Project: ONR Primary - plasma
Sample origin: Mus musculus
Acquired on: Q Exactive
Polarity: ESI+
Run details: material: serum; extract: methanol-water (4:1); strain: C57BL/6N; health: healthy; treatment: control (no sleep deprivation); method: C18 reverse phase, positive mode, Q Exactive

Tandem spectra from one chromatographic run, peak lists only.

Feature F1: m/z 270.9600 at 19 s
strong (>30%): 80.948
medium (5-30%): 243.004 234.981 214.006 213.000 212.975 140.068 85.028
weak (<5%): 261.014 252.956 210.945 186.969 180.934 150.925 127.039 97.028 84.960 62.982

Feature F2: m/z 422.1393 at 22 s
strong (>30%): 154.059 136.048
medium (5-30%): 308.011 291.067 159.028
weak (<5%): 207.246 190.063 176.065 160.076 138.958 86.096 66.976

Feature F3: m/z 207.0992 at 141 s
strong (>30%): 84.960
medium (5-30%): 207.100 167.013 143.997 125.986 102.970
weak (<5%): 190.032 184.970

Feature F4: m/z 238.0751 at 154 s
strong (>30%): 233.070 215.059
medium (5-30%): 238.075 215.010 214.915 206.117 197.048 134.904 59.050
weak (<5%): 229.075 186.920 178.123 173.049 172.943 156.138 117.111 117.091 103.075 85.873 60.053 56.965

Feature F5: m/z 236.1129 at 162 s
strong (>30%): 213.012
medium (5-30%): 218.154 213.969 213.273 212.915 195.959 195.087 190.953 183.991 183.912 179.107 172.942 171.959 159.066 154.942 154.931 153.949 136.922 132.904 112.978 109.959 84.959 57.070 56.965

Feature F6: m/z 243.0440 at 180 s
strong (>30%): 197.012 179.001
medium (5-30%): 220.992 220.029 215.023 202.017 187.008 169.086 121.958 116.964 105.034 72.938 56.965
weak (<5%): 79.954

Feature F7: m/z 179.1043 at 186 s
strong (>30%): 97.991 56.965
medium (5-30%): 155.975 139.018 116.002
weak (<5%): 179.105 140.951 119.049 113.964 102.948 72.937 70.981

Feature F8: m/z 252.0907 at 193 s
strong (>30%): 220.133
medium (5-30%): 192.139
weak (<5%): 229.074 221.137 202.123 122.060 109.052

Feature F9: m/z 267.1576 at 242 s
strong (>30%): 267.156
medium (5-30%): 249.184 249.148 248.202 234.180 135.066 121.101 119.086 111.116 109.101 109.029 107.086 105.070 95.085 81.070 71.086 71.050 67.055

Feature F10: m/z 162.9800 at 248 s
strong (>30%): 139.982 121.958
medium (5-30%): 145.065 140.030 139.969 123.040 118.035 117.070 116.966 100.024 82.014 80.945 80.932
weak (<5%): 141.051 122.961 98.956 98.942 84.960

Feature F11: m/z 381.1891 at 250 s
strong (>30%): 381.188 362.231
medium (5-30%): 363.237 330.205 153.122

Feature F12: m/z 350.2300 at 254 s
strong (>30%): 350.234 318.206 101.060
medium (5-30%): 290.212
weak (<5%): 319.209 223.837 76.008

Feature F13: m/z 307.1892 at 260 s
strong (>30%): 307.186
medium (5-30%): 289.179 246.985 165.128 144.916 118.964 109.101 84.044 81.070 67.055

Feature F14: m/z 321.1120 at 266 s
strong (>30%): 280.086 275.080 257.070 201.007
medium (5-30%): 304.228 298.095 257.105 228.233 224.023 219.017 182.997 91.054 56.965
weak (<5%): 288.197 280.117 271.086 239.059 203.807 136.965 109.040 91.049 84.960 67.931 58.066

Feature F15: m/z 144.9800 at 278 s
strong (>30%): 121.966
medium (5-30%): 144.982 122.019 103.956 62.929
weak (<5%): 135.982

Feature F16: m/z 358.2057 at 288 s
strong (>30%): 358.205 335.190 317.179
medium (5-30%): 353.201 336.193
weak (<5%): 292.965 182.840 119.005 56.965

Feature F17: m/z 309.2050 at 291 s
strong (>30%): 309.204
medium (5-30%): 291.195 270.835 269.107 136.993 133.101 109.101 109.065 105.070 95.085 84.960 81.070
weak (<5%): 99.044 60.997

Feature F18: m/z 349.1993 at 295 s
strong (>30%): 349.200
medium (5-30%): 332.259 315.219 277.237 138.864 119.133 113.060

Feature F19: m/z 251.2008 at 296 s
strong (>30%): 251.203 233.190 155.106 137.096 109.101 95.086 81.070 67.055
medium (5-30%): 233.152 219.149 215.179 191.180 191.143 175.149 173.132 163.112 159.116 149.133 135.117 133.102 123.117 121.101 119.086 113.096 111.080 107.085 105.070 99.080 97.065 93.070 91.054 71.086 71.049 69.070 69.045 57.070

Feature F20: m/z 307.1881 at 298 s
strong (>30%): 307.189
medium (5-30%): 289.180 274.216
weak (<5%): 275.221 236.834 220.904 213.129 93.913 84.960 78.903 73.938 71.086

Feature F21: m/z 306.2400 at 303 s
strong (>30%): 306.242
medium (5-30%): 274.217 246.222
weak (<5%): 265.176 265.143 167.994 141.074 107.061 81.070

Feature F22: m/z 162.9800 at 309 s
strong (>30%): 121.958
medium (5-30%): 139.982 139.968 123.040 118.035 100.024 82.014 80.932
weak (<5%): 140.030 116.966 107.086 98.942 80.945

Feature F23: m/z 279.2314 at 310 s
strong (>30%): 279.229 135.117 109.101 95.086 93.070 84.960 81.070 69.045 67.055
medium (5-30%): 261.221 261.185 257.021 239.010 232.877 219.138 204.043 197.017 149.133 147.117 145.101 133.101 125.060 123.117 121.101 119.086 113.096 113.060 107.086 105.070 99.080 97.065 83.086 79.055 71.086 69.070 57.070

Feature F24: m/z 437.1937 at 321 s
strong (>30%): 437.194
medium (5-30%): 419.300 418.296 210.186
weak (<5%): 405.095 386.270 363.065 291.197 280.738 257.233 211.189 193.124 109.133

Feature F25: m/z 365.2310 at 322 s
strong (>30%): 365.231
medium (5-30%): 324.185 301.167 283.158 271.122 167.033 81.070
weak (<5%): 91.008 57.032 56.008

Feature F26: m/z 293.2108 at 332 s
strong (>30%): 293.209 275.200 251.140 165.127 165.091 107.049
medium (5-30%): 272.155 260.146 246.854 235.170 233.191 151.112 147.081 141.054 135.081 133.101 123.080 109.101 109.065 107.085 95.086 95.049 93.070 84.960 81.070 69.070 69.045 55.055
weak (<5%): 252.145 163.112 149.096 137.096 121.101 85.101 83.049 81.034

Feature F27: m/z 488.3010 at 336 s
strong (>30%): 119.086 74.097
medium (5-30%): 135.080
weak (<5%): 115.086

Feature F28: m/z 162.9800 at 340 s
strong (>30%): 121.958
medium (5-30%): 139.982 139.968 123.040 118.035 100.024 80.931
weak (<5%): 153.984 141.051 140.030 116.966 98.942 82.014

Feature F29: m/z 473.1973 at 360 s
strong (>30%): 473.198 455.186 319.194
medium (5-30%): 399.161 360.221 337.205 233.983 228.979 210.968 195.968 192.957 190.963 172.952 154.942 136.931
weak (<5%): 456.191 417.172 413.177 351.221 338.208 320.198 278.341 251.995 246.990 213.978 212.985 177.958 172.118

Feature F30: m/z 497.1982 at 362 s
strong (>30%): 479.187 343.194
medium (5-30%): 497.198 480.191 473.197 423.161 384.222 361.205 344.197 228.978 210.968 195.968 192.957 184.073 172.952 154.942 136.931
weak (<5%): 474.200 233.984 190.962 177.958 104.107 56.965

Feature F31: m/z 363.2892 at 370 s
strong (>30%): 363.286 299.152 121.101 107.086 95.086 93.070 81.070 79.054 69.070 67.055
medium (5-30%): 359.780 346.238 345.278 322.168 281.142 225.789 217.214 189.166 187.148 175.148 163.148 149.131 147.117 145.101 135.117 133.102 131.086 123.117 119.086 109.101 105.070 97.102 97.065 91.054 83.086 55.055

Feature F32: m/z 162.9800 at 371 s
strong (>30%): 121.958
medium (5-30%): 139.982 139.968 123.040 118.035 100.024 82.014 80.931
weak (<5%): 140.030 98.942

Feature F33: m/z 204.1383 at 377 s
strong (>30%): 204.138 154.990 121.958 113.964
medium (5-30%): 162.984 139.982 139.968 131.974 112.967 80.931 72.937
weak (<5%): 163.050 153.994 130.977 127.979 106.065 90.948

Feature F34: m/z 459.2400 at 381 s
strong (>30%): 459.234
medium (5-30%): 339.221
weak (<5%): 436.318 357.233 337.263 321.209 247.943 119.086 103.853 89.080

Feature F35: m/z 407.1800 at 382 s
strong (>30%): 407.182 343.157 325.144
medium (5-30%): 384.160 366.172 323.131
weak (<5%): 342.163 81.070

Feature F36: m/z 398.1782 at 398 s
strong (>30%): 119.086
medium (5-30%): 380.317 379.314 357.152 120.089
weak (<5%): 398.173 356.154 355.135 311.189 227.053 199.073 178.979 135.080 90.948 72.937 57.070

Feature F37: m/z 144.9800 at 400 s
strong (>30%): 121.966
medium (5-30%): 144.982 103.956 62.929
weak (<5%): 135.982 131.962

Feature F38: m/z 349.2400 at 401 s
strong (>30%): 349.236
weak (<5%): 296.748 274.714 182.984 170.873 152.106 129.037 83.086 81.070 51.902

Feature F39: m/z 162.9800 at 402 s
strong (>30%): 121.958
medium (5-30%): 139.968 123.040 100.024 80.931
weak (<5%): 139.982 118.035 113.964 105.033 98.942 82.014

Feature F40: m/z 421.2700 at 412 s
strong (>30%): 380.248 357.232 339.221 321.210
medium (5-30%): 375.243 362.238 340.223
weak (<5%): 421.271 398.259 381.249 371.247 363.238 358.236 339.263 322.214 313.205 224.939 169.045 129.055 95.085 69.034
